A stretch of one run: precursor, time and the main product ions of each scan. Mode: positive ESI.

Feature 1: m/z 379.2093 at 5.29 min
142.852 5
175.222 6
297.284 6
315.147 10
333.158 12
379.208 100

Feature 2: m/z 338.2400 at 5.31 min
84.960 24
87.071 19
232.929 95
255.944 28
338.236 100

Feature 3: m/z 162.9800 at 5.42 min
80.931 13
80.945 5
82.014 30
93.070 4
98.942 4
100.024 100
105.034 3
113.964 7
114.040 3
116.966 6
118.035 31
121.101 3
121.958 72
122.071 5
123.040 28
123.079 2
139.969 9
139.982 24
140.030 19
140.972 17
141.051 7

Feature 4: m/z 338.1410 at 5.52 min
80.050 3
84.960 14
146.974 4
220.258 3
232.928 16
255.942 5
293.082 5
295.098 15
297.114 98
298.118 13
302.226 4
313.108 5
315.125 100
316.127 13
329.141 4
338.142 51

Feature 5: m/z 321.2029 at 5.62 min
84.959 7
95.086 4
132.976 4
193.122 21
256.842 6
257.869 5
274.852 18
289.182 5
297.056 5
299.151 7
321.203 100

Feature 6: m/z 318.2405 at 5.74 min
67.083 1
70.926 2
81.070 2
84.960 3
212.871 3
230.881 8
244.860 3
248.892 3
254.845 5
270.279 4
272.856 10
277.178 3
277.860 2
318.240 100

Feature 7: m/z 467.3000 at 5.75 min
100.879 6
160.175 5
467.298 100

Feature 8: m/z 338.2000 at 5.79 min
55.924 18
84.960 48
97.065 26
171.791 22
232.928 100
297.172 39
315.129 32
315.185 57

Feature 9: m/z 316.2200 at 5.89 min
57.926 2
81.070 3
87.879 2
95.086 4
316.224 100

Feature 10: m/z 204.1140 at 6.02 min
72.937 7
113.964 100
121.958 14
127.979 3
131.974 30
139.968 2
139.982 3
145.990 2
150.098 2
154.990 26
163.050 2

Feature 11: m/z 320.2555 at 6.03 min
70.890 1
81.070 1
84.960 1
106.008 1
107.085 1
107.955 1
112.019 1
196.857 1
208.070 1
274.856 2
288.197 1
320.256 100

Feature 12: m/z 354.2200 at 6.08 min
56.965 3
59.050 3
84.960 5
87.043 3
103.075 29
154.017 4
174.900 4
192.911 4
200.857 4
218.868 23
248.901 15
258.863 7
276.872 7
299.892 4
308.899 30
313.174 4
318.240 100
331.918 5
342.333 4
354.222 6

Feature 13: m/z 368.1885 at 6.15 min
289.057 7
307.135 38
309.149 100
310.154 9
321.325 9
327.160 58
350.177 40

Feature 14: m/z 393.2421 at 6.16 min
61.933 2
68.056 2
123.907 3
149.191 3
174.101 3
293.178 27
311.189 100
312.193 4
329.199 90
330.205 4
334.205 12
347.209 18
352.216 37
370.226 4

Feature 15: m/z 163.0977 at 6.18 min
80.931 8
82.014 29
98.942 2
100.024 100
107.085 4
113.964 5
118.035 27
121.101 3
121.958 37
122.071 5
123.040 28
139.969 5
139.982 6
140.030 6
140.973 8
141.051 8
163.098 34

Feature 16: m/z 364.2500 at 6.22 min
91.916 9
145.102 6
150.087 6
206.928 10
224.940 9
286.216 6
314.210 52
346.238 100
346.277 11
364.248 31

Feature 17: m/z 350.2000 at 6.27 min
67.055 4
93.070 7
121.101 4
165.052 7
227.078 5
309.174 42
309.204 6
327.184 100
345.195 22
350.200 46

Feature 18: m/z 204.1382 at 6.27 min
72.937 8
90.948 2
113.964 100
121.958 12
131.974 30
139.982 2
154.990 25
204.139 17

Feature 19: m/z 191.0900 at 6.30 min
105.963 100
110.009 4
121.101 2
128.019 17
133.064 2
146.989 2
149.023 2
149.082 4
149.953 19
150.102 2
151.035 7
167.963 12
167.977 4

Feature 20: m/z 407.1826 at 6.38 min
69.034 1
81.070 2
87.904 1
180.880 1
202.068 1
224.915 2
261.222 2
318.128 2
323.133 2
325.146 29
343.157 31
344.162 2
350.116 2
366.173 14
384.160 6
407.183 100

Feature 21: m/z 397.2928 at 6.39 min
84.960 2
119.085 12
212.980 3
379.314 54
380.316 2
397.291 100

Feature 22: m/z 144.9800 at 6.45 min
62.929 22
81.014 2
103.955 13
121.966 100
122.019 5
135.982 2
144.982 17

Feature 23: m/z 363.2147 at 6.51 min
51.912 4
211.822 6
363.211 100

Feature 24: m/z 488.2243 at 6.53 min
89.059 4
109.999 3
112.069 4
137.088 4
157.866 3
167.850 6
326.760 4
365.145 7
401.168 46
419.177 100
420.178 5
424.183 21
437.189 5
442.193 20

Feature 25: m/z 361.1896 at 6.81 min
57.070 8
96.999 6
123.919 7
129.018 90
131.951 8
185.081 50
187.915 9
319.224 100
320.226 32
361.191 96

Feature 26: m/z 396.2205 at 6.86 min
71.987 4
117.040 4
123.043 5
335.166 48
337.182 100
338.184 7
353.177 9
355.193 58
378.205 33

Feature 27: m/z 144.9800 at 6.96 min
62.929 23
103.956 15
121.966 100
144.982 16

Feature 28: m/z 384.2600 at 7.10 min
69.034 5
75.094 2
81.070 3
84.960 13
143.031 14
292.087 3
343.221 32
348.287 100
349.234 5
349.291 7
361.231 11

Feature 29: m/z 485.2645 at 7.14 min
59.050 3
75.059 2
77.947 2
119.085 3
449.287 100
450.290 9
485.267 5

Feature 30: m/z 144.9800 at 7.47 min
62.929 23
103.956 19
121.966 100
131.962 2
144.982 15

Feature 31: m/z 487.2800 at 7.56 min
69.050 3
73.029 3
80.947 4
285.172 3
303.183 4
327.090 4
387.034 4
451.303 100
452.305 17

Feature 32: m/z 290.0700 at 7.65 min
80.948 5
125.997 9
139.922 11
163.018 18
166.970 21
222.002 5
265.043 21
267.058 100

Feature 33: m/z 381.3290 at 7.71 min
81.988 2
128.078 2
129.048 21
145.043 20
216.210 2
316.990 2
363.322 7
381.330 100

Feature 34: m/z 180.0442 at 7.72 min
56.965 100
57.935 4
72.937 7
90.948 2
97.991 43
98.961 5
113.964 9
116.002 15
116.972 66
131.974 2
139.018 8
139.988 36
148.962 10
171.978 5

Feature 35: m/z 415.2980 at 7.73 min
57.070 5
84.961 5
119.085 41
200.793 5
263.047 7
375.169 8
376.319 100
377.321 70

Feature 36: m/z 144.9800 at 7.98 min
62.929 23
103.956 22
121.966 100
131.962 3
144.982 14

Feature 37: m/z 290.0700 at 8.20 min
65.029 3
80.948 6
124.026 4
125.998 21
139.922 6
147.001 5
150.992 4
163.019 15
166.970 6
186.033 5
226.896 5
252.213 4
265.042 21
267.058 100
273.189 4
282.951 4
288.060 5
290.073 48

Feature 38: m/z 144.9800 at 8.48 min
62.929 21
103.955 23
121.966 100
131.962 3
144.982 14

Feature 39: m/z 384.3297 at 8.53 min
80.948 11
92.053 11
109.101 5
219.868 3
261.007 3
264.732 3
316.773 3
337.894 5
384.328 100

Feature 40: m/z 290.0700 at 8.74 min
59.050 3
62.958 3
121.966 21
125.997 13
129.012 4
139.923 4
149.014 4
150.993 5
151.123 6
163.018 14
166.970 14
265.042 28
267.058 100
288.059 5
290.074 37

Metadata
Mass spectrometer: Q Exactive
Run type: blank
Method: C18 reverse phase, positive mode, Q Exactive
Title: ONR Primary - plasma
